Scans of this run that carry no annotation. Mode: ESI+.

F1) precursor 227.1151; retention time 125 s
67.9969 22
70.0133 7
84.0338 9
86.0123 79
86.0487 41
110.0285 14
113.0291 6
114.0138 55
114.0503 29
120.0402 7
125.0322 12
136.0749 49
143.0464 9
153.1043 33
154.0869 6
169.0292 7
170.0368 88
171.0428 8
181.1047 18
199.1172 43
200.1212 6
227.1158 100

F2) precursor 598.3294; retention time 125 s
72.0297 2
129.0633 6
155.0480 4
171.0460 2
175.0782 3
226.0947 2
240.1222 3
251.0929 2
260.1031 6
268.1201 8
308.1195 5
317.1298 2
379.1969 11
380.2012 2
396.2247 3
407.1949 5
424.2213 2
430.1853 10
431.1893 2
495.2988 3
523.2961 3
598.3302 100

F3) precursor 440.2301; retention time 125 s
70.0136 18
86.0129 8
86.0489 10
127.0475 68
128.0506 9
129.0640 13
136.0387 14
143.0451 14
143.0824 11
155.0479 100
156.0476 12
171.0450 14
171.0824 17
173.0615 33
183.1198 15
197.1005 7
240.1482 8
255.1232 9
268.1462 7
272.1457 7
325.1718 8
425.2064 14

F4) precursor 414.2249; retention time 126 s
70.0127 40
84.0328 22
86.0484 43
110.0295 51
120.0408 25
127.0476 100
129.0635 40
136.0392 63
143.0822 56
155.0476 86
156.0431 45
159.0434 13
171.0807 13
183.1176 15
187.0789 63
197.1012 12
207.0859 13
229.1307 46
242.1281 12
244.1078 41
313.0928 11
331.1043 26

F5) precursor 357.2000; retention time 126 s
70.0132 54
83.9963 22
84.0333 14
86.0485 71
98.9304 25
110.0291 37
116.9457 13
120.0409 18
127.0477 97
129.0645 42
141.0649 21
143.0822 32
155.0479 100
156.0445 14
157.1006 20
169.0671 15
175.0858 14
197.1015 21
215.1138 16
226.0956 17
313.0899 14
331.1035 21

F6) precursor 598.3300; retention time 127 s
127.0481 2
129.0636 6
155.0477 3
171.0452 2
175.0773 4
209.0656 2
226.0948 2
240.1223 3
251.0917 2
260.1035 4
268.1205 8
308.1195 6
325.1469 2
379.1985 11
380.2002 2
396.2251 4
407.1946 6
424.2230 2
430.1862 6
495.2989 4
523.2934 3
598.3303 100

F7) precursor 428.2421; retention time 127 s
70.0135 26
84.0324 8
86.0488 7
110.0294 8
120.0405 8
127.0480 54
129.0637 22
155.0480 99
156.0490 9
157.0644 11
169.1022 100
170.1047 13
175.0778 16
197.1009 40
217.0940 7
226.1313 29
254.1287 35
272.1417 56
273.1443 9
325.2078 14
329.1681 26
361.1148 11

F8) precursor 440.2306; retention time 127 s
70.0134 13
86.0132 6
86.0487 8
127.0479 69
129.0640 7
143.0456 12
143.0820 9
155.0476 100
156.0469 12
171.0447 14
171.0813 11
173.0613 20
183.1200 15
227.1144 7
240.1483 8
250.1344 9
255.1235 8
266.0939 6
278.1288 7
312.1517 8
325.1730 9
425.2064 12

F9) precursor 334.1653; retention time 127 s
70.0130 11
83.9966 5
84.0324 13
86.0489 100
104.0097 6
104.9901 6
110.0293 14
116.0292 5
120.0404 24
129.0633 18
132.9939 6
136.0389 11
141.0654 6
149.0249 23
150.0235 13
157.1000 88
158.1032 7
159.0585 5
173.0963 10
175.0892 7
187.1147 9
188.0416 6

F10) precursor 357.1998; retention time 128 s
70.0133 39
72.0299 17
83.9955 16
84.0328 30
86.0486 70
98.9308 24
110.0291 51
120.0404 18
127.0479 100
129.0639 63
141.0655 19
143.0819 42
155.0479 81
156.0457 23
157.1005 41
169.0665 17
175.0864 20
185.0998 18
197.1024 15
215.1148 13
226.0951 14
331.1034 21

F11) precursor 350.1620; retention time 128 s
70.0134 7
83.9962 5
84.0330 11
86.0486 60
104.0106 5
110.0288 19
112.0452 5
120.0410 10
128.0685 14
129.0641 25
136.0388 31
143.0823 37
150.0241 6
156.0441 7
165.0228 9
173.0977 100
174.0999 7
175.0898 4
182.0516 4
197.0742 4
227.1156 6
329.0654 7

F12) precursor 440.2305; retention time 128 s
70.0133 15
86.0126 7
86.0484 8
127.0477 76
128.0507 6
129.0640 10
143.0457 14
143.0816 7
155.0478 100
156.0482 13
171.0446 18
171.0812 6
173.0607 12
183.1196 16
227.1154 8
240.1476 8
250.1337 8
255.1242 13
268.1458 6
312.1510 7
325.1719 8
425.2053 14

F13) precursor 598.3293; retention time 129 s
127.0480 3
129.0640 6
155.0485 4
171.0447 2
175.0773 3
226.0948 3
227.1161 2
240.1221 2
260.1035 4
268.1205 8
270.1245 2
308.1193 5
379.1980 12
380.2005 3
396.2239 3
407.1953 6
424.2216 2
430.1864 8
495.3000 3
523.2947 3
596.3155 2
598.3303 100

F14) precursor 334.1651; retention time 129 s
70.0136 20
84.0334 15
86.0491 100
101.0277 6
104.0096 8
104.9900 8
110.0289 22
120.0405 32
127.0482 10
129.0636 18
132.9933 14
136.0389 11
143.0835 8
146.0241 10
149.0253 38
150.0238 12
157.1003 75
159.0592 6
173.0998 8
175.0878 8
187.1151 22
188.0426 15

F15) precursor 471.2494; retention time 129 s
70.0133 34
86.0489 30
110.0293 21
127.0477 73
129.0641 48
130.0485 17
143.0816 19
147.0777 27
155.0476 100
171.0815 16
181.0674 61
187.0784 16
197.1009 23
209.0664 33
226.0952 27
227.1155 57
244.1074 35
249.1005 14
301.1327 19
360.6767 15
468.2757 48
469.2804 23

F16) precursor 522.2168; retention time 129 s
70.0131 12
84.0333 11
86.0125 31
86.0489 13
110.0293 16
120.0397 37
127.0480 15
129.0637 37
136.0381 70
143.0459 29
147.0412 10
155.0474 16
156.0442 8
171.0456 41
177.0715 25
189.0574 11
205.0561 21
227.1152 18
295.1493 41
318.1140 100
319.1179 14
520.2713 12

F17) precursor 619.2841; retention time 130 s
120.0404 9
127.0481 7
129.0632 11
155.0475 8
189.0585 38
227.1146 9
244.1070 6
286.1228 5
342.1781 11
393.9595 11
413.9673 8
415.9642 6
455.9791 10
475.9868 15
477.9829 25
540.0032 62
558.0133 22
575.2939 28
576.2926 10
616.3421 6
617.3123 6
619.2838 100

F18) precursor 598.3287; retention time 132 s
70.0130 6
86.0482 7
110.0290 7
127.0475 11
129.0632 19
136.0378 7
155.0482 16
171.0449 10
173.0610 6
189.0592 7
227.1142 10
244.1077 9
260.1042 10
268.1175 8
270.1246 9
286.1205 6
371.1303 6
379.1964 9
430.1844 13
440.2050 7
596.3213 7
598.3289 100

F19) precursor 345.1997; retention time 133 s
70.0128 7
72.0297 21
84.0328 6
86.0488 60
110.0292 10
120.0405 7
127.0476 13
129.0637 17
136.0385 4
141.0659 13
143.0819 100
144.0855 7
152.0366 9
155.0481 4
156.0421 6
169.0646 7
171.0813 16
173.0612 4
175.0787 19
185.1350 6
186.0948 17
198.0490 4

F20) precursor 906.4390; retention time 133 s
155.0484 3
226.0939 5
244.1083 4
268.1091 5
339.1512 3
396.1758 6
414.1919 4
493.2370 15
494.2387 4
511.2468 44
512.2492 11
568.2690 4
663.3132 9
664.3138 3
681.3232 13
682.3275 4
778.3775 63
779.3799 24
780.3818 7
831.4034 4
835.4031 6
906.4384 100

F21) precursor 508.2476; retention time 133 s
70.0136 22
84.0322 14
86.0488 16
110.0291 100
120.0405 23
127.0477 30
129.0640 50
136.0384 21
155.0480 27
156.0445 12
169.1019 16
171.0450 12
197.1010 13
209.0760 12
213.0975 26
227.0896 53
244.1074 15
310.1604 26
391.1981 24
407.2198 17
419.1946 16
508.2480 43

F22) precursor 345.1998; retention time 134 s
70.0129 9
72.0295 29
84.0327 18
86.0487 100
110.0293 20
120.0408 17
127.0485 22
129.0639 70
136.0388 9
141.0653 22
143.0818 57
152.0365 20
157.0651 10
169.0664 13
171.0817 8
173.0606 14
175.0808 11
186.0950 26
189.0955 17
198.0482 15
199.1527 10
215.0767 10

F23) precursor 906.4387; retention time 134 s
226.0932 5
268.1099 5
339.1512 4
396.1768 7
414.1881 7
456.2012 3
493.2348 15
494.2362 3
511.2466 47
512.2511 11
535.2466 3
568.2681 6
606.2888 4
663.3091 8
681.3221 13
682.3268 7
778.3772 66
779.3790 28
780.3863 6
831.4092 4
835.3990 6
906.4385 100

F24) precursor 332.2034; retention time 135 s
70.0135 9
72.0295 11
74.0092 7
83.9955 5
84.0328 14
86.0487 21
101.0270 13
110.0288 17
110.0531 5
112.0436 5
115.0456 5
120.0405 19
128.0681 21
129.0641 26
136.0395 8
149.0239 7
155.0488 5
155.0838 7
156.0427 6
173.0981 100
174.1003 7
187.1158 15

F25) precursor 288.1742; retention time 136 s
70.0131 3
72.0295 33
73.0326 2
84.0328 6
86.0487 27
87.0520 2
110.0291 8
112.0444 2
120.0401 4
129.0639 100
130.0257 2
130.0673 7
132.0638 5
136.0377 2
143.0821 13
147.0765 1
156.0430 1
157.0632 5
158.0618 1
175.0874 2
227.1147 3
231.1450 2

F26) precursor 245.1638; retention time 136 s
69.0183 6
70.0134 16
72.0301 3
83.9962 21
84.0327 22
86.0488 100
87.0524 5
103.0114 5
110.0293 16
120.0407 32
121.0435 3
125.0323 3
129.0636 15
130.0270 5
130.0490 7
132.0613 4
175.0889 8
178.1037 3
181.0668 5
197.0992 4
200.0764 3
228.0780 5

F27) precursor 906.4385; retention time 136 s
189.0587 5
226.0947 5
244.1077 5
268.1073 6
286.1225 5
396.1777 6
414.1893 8
456.2044 5
493.2350 15
511.2468 43
512.2484 11
568.2707 6
606.2878 5
663.3110 8
681.3243 17
682.3258 6
683.3426 6
778.3792 69
779.3807 27
780.3828 6
835.3995 5
906.4391 100

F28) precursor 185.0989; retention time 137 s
70.0143 5
83.0132 3
84.0328 100
85.0330 4
86.0485 50
103.0113 3
107.0137 3
108.9851 3
110.0284 5
112.0688 10
112.9942 4
114.0500 8
123.9672 3
128.0202 8
129.0639 11
130.0647 3
136.9974 3
138.9808 5
144.9704 3
152.1093 7
169.9753 3
180.9980 3

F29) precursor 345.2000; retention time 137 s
70.0134 16
72.0293 26
84.0328 32
86.0125 11
86.0488 100
110.0286 36
112.0461 11
115.0451 15
120.0411 23
127.0483 23
129.0637 86
136.0387 16
141.0663 18
143.0815 37
146.0244 15
152.0370 13
155.0472 10
156.0436 11
159.0575 14
175.0856 12
186.0948 12
188.0417 46

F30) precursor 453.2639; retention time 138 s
70.0128 2
84.0330 1
86.0123 3
86.0488 6
110.0289 2
120.0406 1
127.0479 2
129.0636 2
136.0383 2
153.1044 7
155.0477 2
181.1039 16
182.1074 2
199.1166 3
209.1027 4
215.1143 2
227.1153 100
228.1187 15
229.1223 1

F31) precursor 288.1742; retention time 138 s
70.0137 4
72.0296 31
84.0325 9
86.0485 27
110.0294 11
115.0458 2
116.0297 2
120.0404 12
129.0639 100
130.0274 6
130.0665 6
132.0647 6
136.0400 4
143.0825 11
153.1049 3
156.0416 2
157.0651 4
175.0882 3
181.1042 4
227.1147 12
265.0661 2
283.0785 4

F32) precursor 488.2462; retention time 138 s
70.0131 25
86.0488 15
110.0289 12
116.0297 18
120.0405 64
127.0477 13
129.0637 28
136.0389 12
147.0411 25
155.0477 16
156.0436 9
173.0613 13
217.1087 41
226.0949 8
227.1144 23
244.1071 100
245.1079 34
259.0953 10
263.1194 33
341.1692 69
342.1711 17
488.2449 9

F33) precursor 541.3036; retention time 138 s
70.0133 14
84.0331 9
86.0489 16
127.0475 25
129.0638 43
136.0388 10
155.0476 40
171.0455 11
173.0969 11
183.1201 9
187.0787 26
201.0962 10
226.0952 15
227.1153 31
244.1070 22
268.1174 11
286.1570 12
357.1652 12
379.1975 10
442.2327 19
539.2913 11
541.3063 100

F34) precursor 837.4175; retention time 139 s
127.0476 7
155.0473 15
189.0593 6
215.1136 7
227.1161 13
244.1080 4
268.1094 4
286.1221 17
286.1580 5
385.2348 34
386.2376 7
495.2493 5
513.2646 4
527.2432 9
552.2740 9
584.2645 8
610.3210 20
611.3198 7
612.3040 8
709.3556 16
710.3594 5
837.4165 100

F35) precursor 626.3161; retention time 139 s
70.0133 9
127.0479 24
129.0638 25
143.0821 10
155.0478 38
156.0462 8
171.0451 37
173.0611 8
189.0583 36
215.1135 14
226.0941 9
227.1143 34
244.1072 16
268.1089 18
286.1220 100
287.1258 15
325.1367 8
343.1468 10
456.2024 62
457.2058 17
623.0327 62
624.0344 16

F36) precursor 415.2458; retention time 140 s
70.0133 32
72.0296 11
74.0094 7
86.0484 13
110.0288 10
120.0406 7
127.0476 15
129.0640 17
143.0821 16
153.0684 13
155.0480 20
169.1018 100
170.1051 13
171.0817 89
172.0848 10
197.1010 49
199.0806 49
217.1297 25
227.1161 8
298.1595 12
314.1917 33
415.2474 10

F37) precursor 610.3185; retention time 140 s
70.0132 13
127.0478 90
155.0478 98
156.0503 10
171.0451 12
183.1200 19
211.1184 12
250.0974 11
268.1100 27
286.1227 10
286.1583 45
287.1620 8
325.1365 19
353.2058 15
381.2027 11
456.2395 46
457.2419 13
507.2886 8
535.2847 20
553.2955 33
554.2984 10
610.3196 100

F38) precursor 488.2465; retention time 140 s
70.0133 47
86.0486 28
104.0095 41
120.0407 58
127.0478 17
129.0641 28
130.0116 27
147.0413 91
155.0479 18
181.0675 15
183.1197 93
201.0788 40
211.1184 39
217.1085 46
229.0773 33
244.1073 100
245.1082 40
260.1400 36
341.1684 77
342.1712 55
357.2016 49
488.2482 43

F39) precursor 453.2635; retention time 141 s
70.0136 6
84.0328 5
86.0123 5
86.0490 9
110.0288 7
120.0407 7
127.0477 10
129.0638 11
136.0386 7
141.0661 3
153.1037 3
155.0476 9
156.0442 3
171.0448 4
175.0876 4
181.0673 9
181.1035 7
183.1196 5
199.1161 4
227.1151 100
228.1182 13
229.0770 3

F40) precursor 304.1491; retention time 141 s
70.0134 21
72.0296 22
84.0327 32
86.0494 54
110.0293 42
120.0409 36
127.0479 23
129.0639 42
132.0427 14
136.0389 15
143.0818 18
144.0456 17
146.0249 44
155.0477 20
156.0428 13
157.0995 16
159.0588 30
170.0280 10
175.0879 10
188.0416 100
189.0452 12
205.0701 12

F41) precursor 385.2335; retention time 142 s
70.0135 55
72.0297 12
84.0329 28
86.0487 32
110.0291 34
120.0407 26
127.0482 25
129.0639 47
136.0389 20
155.0473 18
156.0441 12
169.1019 31
173.0979 10
175.0876 12
183.1198 100
184.1224 12
189.0942 30
197.1011 23
211.1183 40
286.1584 74
287.1610 14
319.1017 10

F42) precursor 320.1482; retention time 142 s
70.0134 18
72.0292 17
83.9968 7
84.0324 17
86.0488 92
104.0096 16
110.0291 23
120.0405 24
127.0487 12
129.0638 35
130.0485 7
132.9938 22
136.0393 11
143.0823 100
144.0844 8
150.0242 20
155.0486 6
156.0434 9
159.0798 42
173.0975 15
175.0881 8
186.0948 7

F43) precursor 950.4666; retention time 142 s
155.0475 3
268.1083 3
424.2103 3
430.1865 3
521.2688 8
522.2725 3
527.2438 28
528.2458 7
535.2484 2
584.2672 4
610.3201 2
691.3417 5
697.3211 10
698.3171 3
794.3726 54
795.3763 21
796.3782 6
851.3967 8
852.4028 4
947.4748 3
948.4642 3
950.4664 100

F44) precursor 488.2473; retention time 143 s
70.0135 40
86.0488 27
104.0098 23
120.0406 54
127.0480 22
129.0639 31
130.0113 19
147.0413 58
155.0475 22
181.0676 12
183.1196 46
201.0812 16
211.1187 18
217.1083 51
229.0780 16
244.1075 100
245.1076 37
260.1409 18
341.1689 82
342.1712 36
357.2019 24
488.2481 20

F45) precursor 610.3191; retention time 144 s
70.0132 17
127.0477 95
129.0637 16
136.0385 10
155.0479 100
156.0466 15
171.0452 19
183.1203 20
211.1186 12
250.0979 13
268.1104 29
286.1228 13
286.1582 43
325.1356 19
353.2059 12
381.2022 9
456.2393 45
457.2413 12
535.2847 19
553.2964 32
554.3004 11
610.3212 87

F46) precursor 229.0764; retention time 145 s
67.9974 6
70.0129 9
84.0328 8
86.0126 8
86.0491 16
110.0292 5
114.0142 6
115.0136 5
120.0409 9
124.0731 7
125.0316 39
129.0641 4
142.0298 5
153.0680 7
153.1045 11
181.0679 84
181.1042 6
182.0700 6
183.0624 100
184.0659 12
197.0746 5
229.0744 6

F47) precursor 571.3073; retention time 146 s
70.0131 10
86.0487 6
127.0477 22
129.0643 7
133.0236 5
155.0476 36
156.0492 5
169.0659 5
197.1004 7
213.0615 11
215.1136 44
216.1167 5
226.0946 9
230.0900 100
231.0934 12
243.1119 24
244.1081 20
301.1344 14
325.1723 5
329.1678 6
568.3082 10
569.3095 7

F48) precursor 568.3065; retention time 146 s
70.0133 17
86.0487 8
110.0289 10
127.0478 36
129.0636 12
136.0385 9
155.0476 65
156.0475 8
169.0653 9
183.1199 9
197.1013 10
212.0772 7
213.0610 13
215.1136 50
226.0945 18
230.0901 100
231.0929 8
243.1120 26
244.1073 38
301.1343 31
325.1722 11
568.3072 23

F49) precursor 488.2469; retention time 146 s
70.0132 39
86.0489 27
110.0289 12
120.0407 53
127.0478 47
129.0639 37
143.0826 12
147.0414 40
155.0477 64
169.1019 35
171.0453 12
183.1197 23
197.1015 23
217.1085 50
226.1310 13
244.1072 100
245.1073 38
254.1288 12
272.1420 12
341.1682 81
342.1712 28
488.2459 12

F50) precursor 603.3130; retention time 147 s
70.0133 4
130.0119 2
136.0385 10
147.0414 15
169.1021 12
170.1052 2
197.1010 19
198.1036 3
227.0786 5
233.1050 7
244.1073 100
245.1104 13
246.1122 1
261.1034 6
342.1676 2
360.1797 4
407.1837 9
408.1863 2
457.2384 3
504.2414 6
505.2449 2
603.3137 23

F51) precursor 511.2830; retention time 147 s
70.0134 12
86.0489 8
110.0289 6
120.0407 5
127.0477 60
129.0635 9
136.0383 6
155.0476 100
156.0479 12
183.1194 10
187.0787 48
188.0818 4
212.0772 5
226.0944 5
230.0898 8
240.1483 8
244.1070 41
245.1089 6
250.1339 11
268.1458 9
325.1719 14
511.2827 15

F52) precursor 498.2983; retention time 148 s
70.0132 12
72.0295 8
84.0322 6
86.0486 18
110.0290 10
116.0294 7
120.0406 11
127.0479 13
129.0636 20
136.0382 9
142.0608 7
155.0477 17
158.0592 13
169.1021 6
175.0878 33
197.1003 21
244.1077 7
255.1245 7
257.1397 18
261.1035 9
496.2836 12
498.2990 100

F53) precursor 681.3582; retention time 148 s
70.0133 8
127.0478 9
129.0635 6
155.0477 14
226.0944 15
244.1067 9
268.1100 15
286.1580 17
339.1512 5
341.1688 11
353.2053 8
381.2024 6
396.1769 9
456.2381 25
457.2416 7
511.2463 15
553.2957 100
554.2988 30
555.3004 6
606.3239 9
610.3193 7
681.3596 43

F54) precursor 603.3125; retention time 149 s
70.0132 6
86.0488 2
127.0475 3
129.0636 5
130.0117 3
136.0386 10
147.0412 15
155.0480 4
169.1019 13
197.1010 21
198.1025 3
227.0785 5
233.1055 7
244.1071 100
245.1100 13
261.1031 10
360.1798 5
407.1835 10
408.1858 3
457.2372 3
504.2412 6
603.3130 21

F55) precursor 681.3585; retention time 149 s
70.0132 14
127.0479 13
129.0634 11
155.0476 23
171.0451 12
183.1197 9
211.1184 8
226.0947 19
244.1077 21
261.1028 9
268.1093 21
286.1224 9
286.1581 20
341.1682 42
396.1787 11
456.2392 30
457.2425 8
553.2955 100
554.2984 38
606.3238 10
679.3764 18
681.3603 55

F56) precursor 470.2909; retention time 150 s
70.0131 24
84.0326 10
86.0489 29
110.0291 12
120.0406 19
127.0476 12
129.0634 29
130.0116 18
136.0387 10
147.0414 61
147.0778 12
155.0484 17
171.0460 10
183.1197 100
184.1233 12
211.1187 64
212.1207 10
244.1081 11
260.1406 32
261.1030 10
357.2015 35
470.2914 25

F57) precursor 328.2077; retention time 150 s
70.0132 63
72.0295 14
84.0327 17
86.0491 21
110.0287 21
112.0444 4
116.0301 4
119.0086 6
120.0405 25
127.0485 4
129.0641 29
136.0387 36
143.0821 4
147.0771 4
156.0444 8
169.1021 51
175.0874 7
183.1192 12
197.1012 10
215.1146 6
229.1311 100
230.1343 11

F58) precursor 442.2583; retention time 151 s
70.0133 23
86.0486 14
110.0291 5
127.0479 47
129.0637 11
143.0820 5
155.0477 100
156.0500 10
169.1021 82
170.1054 9
171.0816 7
175.0780 13
183.1200 5
197.1009 30
226.1310 27
254.1292 28
255.1322 5
268.1464 9
272.1414 56
273.1449 9
329.1679 27
339.2263 10

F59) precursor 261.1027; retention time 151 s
70.0136 7
84.0328 13
86.0126 10
86.0488 10
91.0079 6
98.9308 11
103.0100 14
110.0286 10
116.0311 4
116.9443 5
120.0406 100
121.0441 8
129.0632 9
130.0480 3
158.0608 3
160.0796 11
170.0365 20
170.0640 7
175.0873 5
187.0943 11
215.0925 7
261.1051 4

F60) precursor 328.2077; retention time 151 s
70.0131 71
72.0297 13
83.9962 7
84.0326 24
86.0485 43
110.0288 37
112.0452 7
115.0458 8
119.0088 10
120.0405 36
127.0481 7
129.0639 43
130.0483 7
136.0385 63
156.0444 12
169.1014 37
175.0889 9
183.1191 13
197.1005 8
215.1138 59
229.1309 100
230.1335 10

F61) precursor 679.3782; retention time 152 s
70.0133 3
101.0265 4
127.0472 3
129.0641 3
147.0410 5
155.0476 5
183.1197 5
198.0962 3
211.1188 5
226.0947 10
244.1073 40
245.1099 6
321.1767 6
339.1890 6
341.1685 100
342.1714 19
343.1750 3
436.2466 7
451.2231 4
553.2938 3
566.2924 4
679.3793 38

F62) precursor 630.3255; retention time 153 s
129.0640 8
147.0413 16
169.1021 14
183.1198 14
197.1009 30
211.1184 18
217.0936 43
240.1120 9
244.1073 100
245.1096 15
294.1644 10
310.1967 12
312.1764 32
318.1512 25
387.1922 8
391.1876 10
411.2516 39
412.2549 11
528.3005 9
627.3719 30
628.3744 15
630.3254 30

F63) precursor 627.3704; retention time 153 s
70.0135 11
147.0414 17
169.1022 21
183.1200 20
197.1010 46
199.0807 10
211.1186 27
217.0935 67
244.1073 100
245.1092 10
294.1647 15
310.1969 18
312.1765 49
318.1510 40
383.2540 10
391.1881 11
393.2401 13
411.2519 63
412.2542 16
442.2230 10
528.3002 16
627.3718 56

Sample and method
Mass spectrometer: impact HD
Run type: medium control
Medium: DSMZ medium 1
Extract: methanol
Setting: growth temperature 30 C
Dataset: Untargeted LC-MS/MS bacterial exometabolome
